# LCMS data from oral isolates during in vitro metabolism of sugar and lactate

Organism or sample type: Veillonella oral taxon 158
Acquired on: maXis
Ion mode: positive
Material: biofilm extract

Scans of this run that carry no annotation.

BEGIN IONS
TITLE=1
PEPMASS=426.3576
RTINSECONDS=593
93.0648 10
107.0886 8
131.0783 8
135.0058 8
145.1014 8
155.0375 8
162.9478 9
178.9959 8
216.9750 8
220.8737 11
221.0986 9
223.8742 8
237.0824 8
242.1625 8
257.9527 8
264.2719 10
331.2057 9
381.4594 10
387.8801 12
401.1630 8
424.2702 17
426.3573 100
END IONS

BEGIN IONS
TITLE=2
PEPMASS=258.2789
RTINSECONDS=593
101.9494 8
119.0845 8
156.9689 9
167.0806 8
170.0780 10
176.9833 11
182.1032 8
183.2141 9
184.9476 8
187.9259 10
198.0805 10
205.9095 9
207.0993 14
212.1301 14
212.9832 8
215.9326 8
226.1281 7
237.1161 12
238.9707 10
244.0305 8
256.2009 8
258.2781 100
END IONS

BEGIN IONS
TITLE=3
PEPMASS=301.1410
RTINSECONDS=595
91.0504 8
93.0707 7
105.0717 7
107.0866 7
123.1193 9
135.1194 7
136.0812 7
137.0999 7
137.1302 19
155.0475 7
165.1288 7
189.0984 7
193.1207 8
211.1493 7
213.1664 7
215.1819 7
242.1565 8
257.1513 8
259.0057 7
278.6894 7
299.1985 7
301.1413 100
END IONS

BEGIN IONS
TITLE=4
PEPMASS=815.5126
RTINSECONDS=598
184.0734 84
185.0804 13
186.0727 10
223.1097 14
223.8803 9
327.9326 9
347.9650 8
464.7555 12
466.2368 8
472.9128 8
494.9639 9
525.3021 8
558.2670 10
589.8111 10
594.8776 13
603.9160 10
753.0608 8
764.8102 8
789.2748 11
808.8918 11
813.6930 27
815.5168 100
END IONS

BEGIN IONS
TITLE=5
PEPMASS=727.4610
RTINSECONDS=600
111.1151 6
229.1579 7
299.2830 7
360.9096 6
367.2131 7
376.1992 7
388.1471 8
390.8769 9
403.9092 8
450.1809 7
478.3294 6
486.3148 9
488.8108 6
491.0971 7
529.0902 6
584.5688 6
589.5695 7
597.2000 7
597.4967 7
723.4346 7
725.5399 7
727.4620 100
END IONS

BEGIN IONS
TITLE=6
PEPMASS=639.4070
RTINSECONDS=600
261.0820 8
270.8445 7
304.9457 8
323.1925 9
324.2022 7
338.1123 8
341.2062 9
342.2050 7
343.2171 7
359.2100 8
363.4017 8
364.2748 7
369.0193 8
375.1886 7
384.9112 7
418.9539 8
426.8939 9
554.2911 11
599.0690 8
636.9730 8
637.2292 7
639.4066 100
END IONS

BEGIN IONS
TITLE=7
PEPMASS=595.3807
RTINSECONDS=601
107.9658 12
155.0673 13
199.0931 11
213.9778 10
287.9650 11
327.1762 11
327.2272 31
327.3454 12
328.2262 10
343.1961 11
346.8559 10
367.0378 12
375.9176 11
417.2977 11
419.9853 11
450.8654 12
466.6968 12
485.9595 10
497.8506 12
527.6676 11
579.3167 9
595.3800 100
END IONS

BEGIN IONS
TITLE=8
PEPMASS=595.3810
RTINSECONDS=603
138.0430 9
188.0680 7
243.1330 7
288.1588 6
288.9181 8
293.1993 7
324.1450 10
325.2061 8
327.2294 25
328.2253 11
331.1685 8
337.1068 9
342.8459 6
367.1751 6
457.0988 8
460.8850 6
464.8327 8
501.7749 8
517.8073 7
547.2523 8
551.3153 7
595.3798 100
END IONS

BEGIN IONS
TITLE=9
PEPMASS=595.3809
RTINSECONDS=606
107.9678 4
138.0500 5
174.0462 4
215.1498 6
271.2477 5
279.1746 7
284.1111 5
309.2181 5
313.2168 6
326.2302 4
327.2257 14
328.2246 4
336.9095 5
347.1599 4
435.7557 5
472.9086 4
507.1658 6
509.2797 6
511.2816 5
550.3203 5
573.8307 5
595.3804 100
END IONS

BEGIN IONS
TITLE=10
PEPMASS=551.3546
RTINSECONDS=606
171.1232 8
202.0865 10
226.9640 8
235.0583 6
283.1123 9
309.1831 7
327.2555 9
335.1657 7
341.1898 9
358.8823 6
374.8997 9
401.1583 8
402.9541 9
421.2262 8
425.2263 11
449.8645 6
462.8312 7
464.8114 8
465.2434 13
517.8437 8
531.2258 6
551.3535 100
END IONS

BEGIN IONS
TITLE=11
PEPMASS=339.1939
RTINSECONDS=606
97.0640 10
133.1004 10
145.0174 10
148.9867 13
174.0278 11
204.9342 9
214.8696 10
223.9280 11
240.9934 9
241.1077 11
268.1362 11
294.9744 14
299.2109 12
311.1880 11
313.0339 11
313.8725 12
315.2279 11
337.1007 24
337.1909 9
337.2320 29
337.2786 9
339.1925 100
END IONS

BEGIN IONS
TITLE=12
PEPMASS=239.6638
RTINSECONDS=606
106.0655 53
142.0776 48
145.0656 59
151.0834 53
154.1066 56
165.1071 55
177.1026 55
182.0873 60
184.0773 75
189.1050 55
191.9443 61
196.1014 50
203.1177 49
204.1208 53
209.1120 47
210.0196 47
211.1348 65
215.0914 53
218.1309 100
219.1382 60
225.1429 87
235.1132 69
END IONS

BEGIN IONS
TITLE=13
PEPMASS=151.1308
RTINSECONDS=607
120.0807 11
121.0830 4
122.0969 3
134.0961 33
135.1037 100
136.1064 12
137.1103 2
151.1299 22
END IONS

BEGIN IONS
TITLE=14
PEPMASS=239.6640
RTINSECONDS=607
101.9455 23
129.0594 29
136.0649 23
143.0750 57
154.1122 22
157.0813 22
159.0605 21
163.0689 22
173.1363 23
180.9959 26
181.1566 24
187.9370 21
196.1109 23
203.1092 25
204.1145 38
205.1080 23
208.1088 26
218.1330 92
218.9939 22
223.9637 25
224.7776 22
225.1429 100
END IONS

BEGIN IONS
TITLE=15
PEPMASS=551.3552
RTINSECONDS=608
105.1084 4
127.0338 4
143.0662 4
215.0856 4
219.8813 5
227.1290 4
246.9275 4
296.3261 4
311.8589 4
317.3835 3
352.9763 4
358.1212 4
379.1350 4
465.2405 4
466.2430 4
475.8953 3
494.0480 5
508.2286 4
517.0062 4
548.3546 3
549.3359 4
551.3538 100
END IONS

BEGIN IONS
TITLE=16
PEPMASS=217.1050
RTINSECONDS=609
102.0078 9
133.0981 9
136.9345 10
149.1303 10
153.1255 8
158.9634 13
170.1120 8
182.0792 15
193.0018 9
198.1031 10
201.0411 5
206.1011 13
215.0330 10
217.1049 100
END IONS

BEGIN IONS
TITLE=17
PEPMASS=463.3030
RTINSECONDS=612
130.0233 5
141.0570 5
171.0607 11
173.0773 5
199.0869 6
215.0904 8
224.9417 5
225.1656 5
233.1278 5
281.3469 6
298.9699 5
327.3383 6
337.1522 5
367.9154 5
371.0216 5
377.1921 7
404.1815 5
405.0942 6
416.1846 5
425.2386 5
439.2525 5
463.3021 100
END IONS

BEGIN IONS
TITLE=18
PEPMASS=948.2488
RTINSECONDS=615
104.1028 12
323.2014 12
325.1490 12
325.2121 32
326.2149 20
327.2278 100
328.2368 22
329.2376 16
331.2224 24
332.2172 12
393.8849 12
470.1556 15
474.1688 13
536.8828 12
546.3684 12
626.5983 15
644.0131 43
645.0099 15
755.9363 13
772.8670 13
831.2725 13
878.2116 18
END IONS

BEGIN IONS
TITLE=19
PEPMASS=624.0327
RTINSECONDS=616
254.9221 2
287.9451 2
331.9527 4
333.9450 2
351.9600 2
393.9664 4
396.9467 2
413.9742 6
415.9723 4
455.9849 4
475.9940 8
477.9909 7
540.0035 13
558.0129 8
622.0286 100
624.0314 4
END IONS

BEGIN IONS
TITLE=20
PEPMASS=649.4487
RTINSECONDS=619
137.1255 10
166.9161 7
236.0018 9
315.2278 7
325.2782 8
327.2279 23
341.1786 7
341.2095 12
342.2186 9
343.2235 17
345.2364 7
358.9003 9
369.2181 8
472.9777 8
473.0379 9
509.3867 11
518.7950 7
529.2734 8
566.9055 7
614.2451 11
621.8795 11
649.4481 100
END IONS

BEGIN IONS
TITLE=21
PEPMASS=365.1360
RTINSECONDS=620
157.9154 13
208.1403 9
215.1701 10
235.0612 12
236.9507 9
248.9046 11
271.9264 11
292.9337 9
296.9034 11
307.1670 12
319.2047 11
320.6536 14
323.2532 10
325.2113 39
326.2158 9
327.2304 78
333.9678 14
339.2174 11
341.2300 11
345.0826 12
363.1710 14
365.1360 100
END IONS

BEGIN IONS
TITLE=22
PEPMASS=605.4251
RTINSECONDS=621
301.2211 8
307.1670 6
315.0087 6
324.8905 6
327.2250 6
337.2162 6
341.2079 6
408.2525 6
415.3646 6
430.0081 7
437.2898 9
463.2505 7
481.9489 6
491.8295 9
497.5884 8
503.8454 7
556.1575 6
581.1285 7
585.4014 6
589.4339 6
603.3925 8
605.4230 100
END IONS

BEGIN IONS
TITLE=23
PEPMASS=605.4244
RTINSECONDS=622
219.9755 8
262.1088 6
269.8987 8
295.0153 6
298.2407 7
301.8189 6
305.1820 8
315.2312 8
321.2526 7
354.9643 11
379.0107 8
441.2900 8
480.2551 8
483.8947 9
509.9616 7
528.2573 10
544.0540 7
583.1020 7
584.0347 10
587.1169 9
603.4854 7
605.4242 100
END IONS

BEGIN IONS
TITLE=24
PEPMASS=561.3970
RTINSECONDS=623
257.9881 10
270.9265 8
300.9035 9
319.2191 5
327.2266 9
333.9425 10
341.2301 10
356.9056 9
374.9227 7
401.9438 9
426.3144 7
480.9621 11
495.1499 7
496.3375 10
501.2356 11
517.1826 9
525.9728 10
529.8001 10
558.0084 9
559.7493 12
561.3987 100
END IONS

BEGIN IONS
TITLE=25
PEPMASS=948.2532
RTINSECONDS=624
195.1421 10
278.9153 9
325.2113 27
326.2030 11
327.2282 100
328.2281 37
329.2375 11
330.2540 10
341.3106 10
345.2343 10
420.9851 15
423.8934 16
428.9813 10
587.9034 10
622.1823 10
640.8466 10
644.0198 54
709.1389 11
826.2535 11
849.1614 10
880.7554 12
890.2487 10
END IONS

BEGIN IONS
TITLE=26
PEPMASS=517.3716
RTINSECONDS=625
160.9839 9
214.9220 5
287.2831 5
289.9067 6
291.9536 6
310.9141 5
315.0016 10
317.8089 6
383.7836 5
387.1126 7
387.1792 6
407.3765 7
418.8643 5
425.2343 7
427.2641 7
428.9153 8
432.2273 7
433.1960 10
450.8610 6
477.2940 5
506.3592 5
517.3677 100
END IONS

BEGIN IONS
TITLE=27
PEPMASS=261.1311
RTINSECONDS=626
48.9471 11
114.9149 5
132.9601 7
136.1136 9
153.0614 11
161.0899 7
186.1025 10
193.0072 5
199.1351 9
202.0525 10
203.1385 11
205.0224 9
217.1363 7
218.1228 6
222.1784 8
226.1251 9
233.1064 5
236.9170 6
238.9492 5
242.8320 4
253.0823 6
261.1315 100
END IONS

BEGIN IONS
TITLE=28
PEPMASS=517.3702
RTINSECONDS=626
182.9879 8
187.1193 10
191.1344 12
283.1556 8
295.8396 10
308.8925 11
325.2171 10
373.9944 13
386.4354 9
387.1987 11
411.9443 9
446.8974 9
448.2321 8
451.8165 8
453.9426 11
458.0565 9
464.1119 8
464.2792 10
465.1501 13
474.5110 14
489.0572 10
517.3693 100
END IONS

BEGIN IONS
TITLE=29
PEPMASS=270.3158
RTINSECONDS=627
107.9636 10
119.0824 9
137.1301 8
153.0639 8
154.0701 11
155.0871 8
156.0874 11
165.0341 12
170.1040 13
180.9583 12
187.1465 10
192.9380 11
196.9449 15
197.1321 13
198.1337 11
200.9619 8
212.1476 14
230.1139 12
235.9714 15
240.1629 15
268.2109 17
270.3126 100
END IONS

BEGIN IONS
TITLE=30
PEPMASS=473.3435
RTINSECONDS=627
144.0007 9
172.0590 10
173.0734 9
224.0112 8
257.9592 7
264.8676 8
284.9031 9
302.9194 7
304.8171 7
312.3615 9
337.8671 10
353.0246 8
355.2343 10
360.9020 9
406.8343 8
426.0472 7
426.2444 9
426.8239 10
431.9583 8
447.1877 7
471.2478 7
473.3425 100
END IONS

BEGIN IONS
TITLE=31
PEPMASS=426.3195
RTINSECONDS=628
140.9671 93
162.9468 87
173.9673 99
191.0491 79
220.9300 78
247.1619 76
256.0003 79
278.2242 87
308.8470 78
327.2318 90
328.9784 82
342.9342 78
344.8534 78
347.1449 91
361.1591 100
369.2601 76
370.1976 78
382.2567 76
385.2353 78
386.2437 94
387.1517 84
407.2040 79
END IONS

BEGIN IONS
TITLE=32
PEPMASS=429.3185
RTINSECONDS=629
154.9311 6
192.9879 6
198.9639 7
226.9550 7
267.2082 6
287.2360 7
308.2005 7
309.1760 11
311.2968 10
330.8402 6
346.1002 6
365.1833 8
380.2207 7
380.3139 6
384.6693 8
385.1808 6
389.1992 7
390.2006 6
391.3297 7
407.2104 6
409.4842 7
429.3174 100
END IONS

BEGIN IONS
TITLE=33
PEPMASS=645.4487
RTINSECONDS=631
163.0765 16
197.1937 31
220.9890 17
260.9085 16
269.2291 22
278.9519 16
315.2173 17
316.1650 17
323.3609 18
325.2159 32
325.2747 18
327.2287 100
328.2318 52
341.2075 25
341.2729 25
342.2180 23
342.2531 16
346.7819 16
367.9002 25
572.8444 23
575.7250 21
621.9045 18
END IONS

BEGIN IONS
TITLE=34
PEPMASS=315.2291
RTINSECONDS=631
149.0549 9
149.1400 12
153.9492 10
180.9664 9
201.1286 10
207.8993 8
208.9710 11
209.0487 8
224.9745 7
253.0856 10
254.9444 10
257.2438 8
268.0319 8
269.9316 8
275.9948 8
283.2898 10
284.1110 10
290.6935 7
295.2035 14
299.0973 7
313.2578 8
315.2289 100
END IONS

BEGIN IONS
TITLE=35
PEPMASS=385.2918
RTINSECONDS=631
123.0061 10
212.8498 10
219.9904 14
228.9050 9
237.9045 11
283.9131 10
287.0201 11
309.0116 10
321.2064 12
324.2095 12
325.2136 10
327.2291 28
328.1922 14
328.2319 20
331.9779 12
332.2298 15
338.9730 15
343.2293 26
345.2258 12
346.1520 10
382.8019 13
385.2906 100
END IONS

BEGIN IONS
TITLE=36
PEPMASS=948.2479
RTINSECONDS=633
107.9678 6
270.9691 5
315.0018 6
324.1952 5
325.2144 8
326.2251 5
327.2276 100
328.2318 15
328.2823 6
329.2394 6
330.2469 6
371.2248 6
428.8372 5
622.0435 5
644.0098 34
698.2372 6
749.9294 5
807.2627 5
832.3862 8
853.7552 6
861.7755 5
879.6338 6
END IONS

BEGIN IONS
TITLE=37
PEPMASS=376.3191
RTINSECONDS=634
135.1147 12
136.0649 12
160.9991 9
161.0774 14
183.0823 14
203.9695 14
224.1305 10
245.2260 12
250.9372 11
271.1526 9
272.9712 11
292.2020 10
295.1966 9
305.9580 11
308.9871 12
311.9538 10
313.2064 10
315.2385 14
332.2173 11
334.8815 9
371.0101 9
376.3179 100
END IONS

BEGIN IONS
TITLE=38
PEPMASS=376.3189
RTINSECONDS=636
120.0770 7
143.8814 9
169.9251 5
210.1320 8
210.9840 7
229.9209 8
232.9850 8
255.1128 7
263.2378 11
269.2356 7
273.9058 8
288.9292 9
309.2180 6
315.2314 8
328.9389 8
331.1371 7
337.2018 6
341.0684 7
346.2261 7
364.9704 10
373.0945 6
376.3209 100
END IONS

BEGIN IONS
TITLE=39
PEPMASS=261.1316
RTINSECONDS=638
120.0836 8
128.9883 15
148.9627 11
152.0709 11
166.9883 7
191.0383 10
193.9902 10
198.1060 12
203.0809 8
205.0996 8
212.0985 9
217.1043 12
219.1354 11
220.9332 13
239.1588 12
241.1419 14
259.2076 7
259.2850 10
261.1298 100
END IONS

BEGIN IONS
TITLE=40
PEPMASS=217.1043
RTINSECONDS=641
101.0092 5
131.0010 8
134.9992 12
147.0089 6
158.9251 6
166.9934 7
167.1400 9
177.1318 10
183.1012 7
184.2151 13
187.1249 6
198.9107 8
199.0679 7
201.0327 10
206.1212 10
211.0159 5
217.1039 100
END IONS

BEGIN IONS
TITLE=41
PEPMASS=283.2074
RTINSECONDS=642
117.0670 71
135.1171 70
142.0871 77
149.1303 71
157.1063 56
162.1021 85
171.1180 89
173.1325 85
175.1139 91
181.1064 100
190.1261 88
191.1896 70
215.1385 73
223.2079 50
225.1329 82
236.9724 88
242.9160 73
266.1229 48
267.1661 68
268.2993 47
273.8829 56
283.2045 70
END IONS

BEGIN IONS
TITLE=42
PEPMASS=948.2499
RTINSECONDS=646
107.9761 17
236.9294 12
325.2070 24
326.2015 17
327.2285 100
328.2325 47
329.2459 57
330.2433 13
345.2419 10
347.2564 20
478.7956 11
491.8784 9
597.6820 12
605.7958 10
609.4211 10
644.0074 72
645.0131 20
740.8285 10
749.1014 10
826.3283 14
867.9094 12
899.8173 10
END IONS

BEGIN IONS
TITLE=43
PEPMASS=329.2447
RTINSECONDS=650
138.0035 7
159.1108 6
161.2113 6
169.0986 5
171.0842 7
178.0229 5
228.9172 5
231.9231 6
250.9373 5
254.9222 5
269.0235 5
269.8663 6
270.0952 7
272.2386 5
286.3085 12
287.2901 6
287.3172 6
301.2177 7
305.2052 6
306.8918 6
327.2280 57
329.2442 100
END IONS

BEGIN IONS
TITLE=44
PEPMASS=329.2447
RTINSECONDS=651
107.9617 6
119.0846 6
123.1210 4
160.9890 4
183.0177 3
185.1347 5
201.0835 5
212.0260 4
229.8727 4
230.1956 4
268.2765 5
285.9861 4
286.3087 10
286.9495 5
287.2260 4
287.3137 4
288.1813 3
297.1730 4
311.2478 4
315.2033 4
327.2287 39
329.2449 100
END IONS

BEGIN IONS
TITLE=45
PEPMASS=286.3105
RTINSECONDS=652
97.0993 5
97.9976 4
105.0701 4
107.0866 4
119.0868 4
131.9435 5
135.1148 4
159.1158 4
161.1305 8
175.0928 4
177.1656 4
179.1052 4
185.1292 5
214.1409 4
216.0030 6
263.0926 5
267.2180 5
268.2950 5
269.1932 6
271.2489 4
284.3283 5
286.3095 100
END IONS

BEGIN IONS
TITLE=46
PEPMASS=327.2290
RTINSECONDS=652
137.1326 8
147.0185 6
252.9432 6
254.8681 5
257.0907 6
265.9118 5
284.2017 9
286.3095 11
287.3136 8
301.0901 8
304.9494 6
305.2866 4
307.2195 5
325.2116 7
327.2304 100
END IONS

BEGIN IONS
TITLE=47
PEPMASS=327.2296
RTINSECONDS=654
121.0254 10
186.9235 8
187.0106 11
226.1822 9
228.0508 12
228.9473 11
254.2808 9
285.2726 7
286.3111 39
287.1923 9
287.3238 10
288.3063 7
289.2161 7
294.1889 8
304.0222 6
325.2132 15
325.2673 9
327.2275 100
END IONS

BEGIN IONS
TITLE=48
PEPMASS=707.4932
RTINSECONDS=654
184.0737 12
186.0807 13
194.9366 9
262.9862 13
265.2502 10
289.2499 14
375.1465 13
376.2574 12
385.2044 14
405.1906 15
495.1679 12
519.4438 9
520.8327 10
553.3034 12
563.5470 17
566.8253 12
620.7290 10
649.3847 10
703.5538 13
705.5801 9
705.9789 13
707.4894 100
END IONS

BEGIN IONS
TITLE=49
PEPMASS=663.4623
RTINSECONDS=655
95.0066 11
226.1014 13
308.0748 9
319.1375 13
319.1908 10
323.1784 10
329.2423 12
330.2650 11
331.2097 13
332.2137 10
345.2500 10
357.2404 12
361.2313 10
365.1219 10
370.8952 10
395.1975 10
479.7846 11
519.4800 10
592.8118 10
598.1302 10
641.3610 13
663.4656 100
END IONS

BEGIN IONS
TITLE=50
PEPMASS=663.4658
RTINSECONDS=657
158.9626 10
327.2158 9
329.2494 8
330.9199 9
334.1790 12
341.2743 10
379.1465 8
448.9700 9
516.6984 10
522.4552 12
523.9438 13
532.0610 10
559.8294 10
559.9189 13
584.8000 10
589.5743 9
597.3704 8
618.7717 12
620.6444 15
622.0258 8
659.9957 15
663.4598 100
END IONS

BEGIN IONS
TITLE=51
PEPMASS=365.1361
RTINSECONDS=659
149.0331 14
201.9678 10
207.0623 11
211.1402 12
221.1344 9
224.9657 11
264.8679 9
297.8149 11
304.8869 17
314.0207 15
315.1750 12
323.1937 10
325.1564 12
325.2134 34
326.2130 20
327.2252 18
339.8714 10
341.1164 10
342.7098 12
363.1972 11
363.2887 10
365.1347 100
END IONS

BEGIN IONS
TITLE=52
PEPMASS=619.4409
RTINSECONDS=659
245.9367 17
247.9269 15
267.9406 20
269.9240 15
290.9247 18
291.9383 18
315.2276 16
331.9549 18
353.9567 33
373.9622 14
393.9683 59
413.9830 27
415.9670 46
455.9875 69
457.9866 29
475.9906 43
477.9877 51
478.9925 16
540.0054 100
541.0178 17
558.0181 39
619.4356 45
END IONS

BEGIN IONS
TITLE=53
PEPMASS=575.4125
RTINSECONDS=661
135.0107 13
265.0979 8
265.8535 4
329.2496 9
339.2260 8
343.2148 8
345.2272 8
361.9240 7
385.8883 8
389.1126 8
420.9283 14
467.1874 8
501.0355 9
531.7996 6
545.1925 8
573.3401 8
573.4735 7
575.4135 100
END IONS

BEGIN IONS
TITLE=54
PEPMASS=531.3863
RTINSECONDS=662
102.0903 12
149.1352 14
200.9707 14
256.9122 11
269.0987 13
305.0260 10
327.3889 12
337.0888 12
359.0410 11
361.2315 10
377.2736 12
379.9417 11
385.8181 12
443.7314 12
449.0505 10
480.7924 12
481.9801 11
483.8957 10
494.3243 12
498.1131 14
498.8507 13
531.3846 100
END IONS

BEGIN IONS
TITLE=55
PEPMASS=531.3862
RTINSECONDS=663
111.0460 8
194.9422 7
217.9909 10
275.8892 6
276.9083 8
296.9262 10
323.1607 6
324.1668 7
329.2461 9
358.2118 8
426.3272 11
463.9025 8
466.8907 7
474.0912 10
474.4596 8
487.1496 9
487.2726 8
488.8026 6
489.3660 8
501.7130 9
513.2665 8
531.3848 100
END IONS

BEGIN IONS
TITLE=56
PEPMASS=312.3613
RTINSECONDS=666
129.9531 12
135.0015 8
174.9902 6
184.1207 9
194.9422 12
219.2061 8
219.8814 7
231.9050 9
236.9602 7
249.9202 8
250.9248 10
258.9418 9
259.2077 9
264.1203 10
268.9094 13
268.9975 9
273.8007 7
292.8797 10
304.9843 11
310.2025 9
310.2306 10
312.3614 100
END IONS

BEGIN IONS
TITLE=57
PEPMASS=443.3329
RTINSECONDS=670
162.9520 11
223.1366 10
311.3040 9
318.1322 8
336.0007 13
337.9992 10
341.2340 10
342.8904 9
343.9784 10
348.9684 10
352.3672 10
374.9307 9
375.2017 10
382.9112 8
383.0085 9
388.8457 9
405.2712 8
406.8950 11
419.0236 10
423.3367 10
440.3044 11
443.3335 100
END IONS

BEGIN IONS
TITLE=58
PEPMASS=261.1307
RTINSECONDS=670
180.8996 6
180.9478 9
187.9890 7
203.1392 17
217.9614 10
219.0116 6
221.1522 8
222.1863 6
227.0901 6
230.9331 6
237.1624 9
238.9464 9
243.8940 8
245.1233 8
249.1373 11
250.9468 7
251.2370 8
259.2332 9
259.2836 9
261.1286 100
END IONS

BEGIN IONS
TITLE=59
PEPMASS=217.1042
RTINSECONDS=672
113.9931 6
135.0038 9
143.0829 5
151.0688 5
155.0798 10
165.0882 9
171.1207 12
176.9332 7
180.0948 8
183.0097 8
183.0878 9
184.0747 8
199.0062 9
204.1203 7
205.1480 7
206.0641 11
208.8849 7
210.0514 6
211.1460 6
211.2097 6
212.1189 10
217.1048 100
END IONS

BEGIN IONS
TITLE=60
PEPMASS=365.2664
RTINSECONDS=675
96.0452 6
136.0093 7
145.0105 6
176.0607 6
181.0924 7
192.9079 8
198.9753 6
216.9284 6
227.0721 6
251.0477 6
265.8210 7
283.1392 6
302.2585 8
303.1786 10
305.2102 12
309.2134 9
323.2143 7
325.2101 6
327.2318 19
333.2085 6
349.2472 7
365.2640 100
END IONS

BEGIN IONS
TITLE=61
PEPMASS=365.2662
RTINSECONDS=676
162.0058 4
236.2316 4
243.1053 4
251.0446 3
285.1790 5
294.9746 5
297.1731 5
309.2234 5
323.1964 3
324.1951 4
325.2132 7
326.2217 4
327.2326 6
333.7210 4
335.7127 4
343.1351 4
344.2071 4
344.2406 4
348.7788 3
363.2268 4
363.3035 4
365.2653 100
END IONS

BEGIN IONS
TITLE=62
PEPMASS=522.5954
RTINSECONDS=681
104.1090 19
150.1261 12
181.1594 10
184.0801 13
212.9022 11
271.0676 13
279.8036 10
284.1783 12
290.9482 11
297.9181 12
327.2196 12
327.2448 11
347.8168 12
399.2236 14
422.2236 11
459.1182 14
471.3046 12
474.3555 11
476.9207 11
481.1415 12
502.0473 13
522.5952 100
END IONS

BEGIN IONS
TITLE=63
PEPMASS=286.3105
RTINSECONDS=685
105.0677 5
107.0921 6
117.0690 4
119.0846 4
131.0852 4
137.1279 4
140.9553 4
145.1015 4
161.1001 8
168.9794 4
172.0826 4
189.1613 4
201.1737 4
202.1289 4
204.9569 4
216.1346 4
238.9832 4
242.9840 4
269.2302 9
270.2325 5
284.2062 9
286.3085 100
END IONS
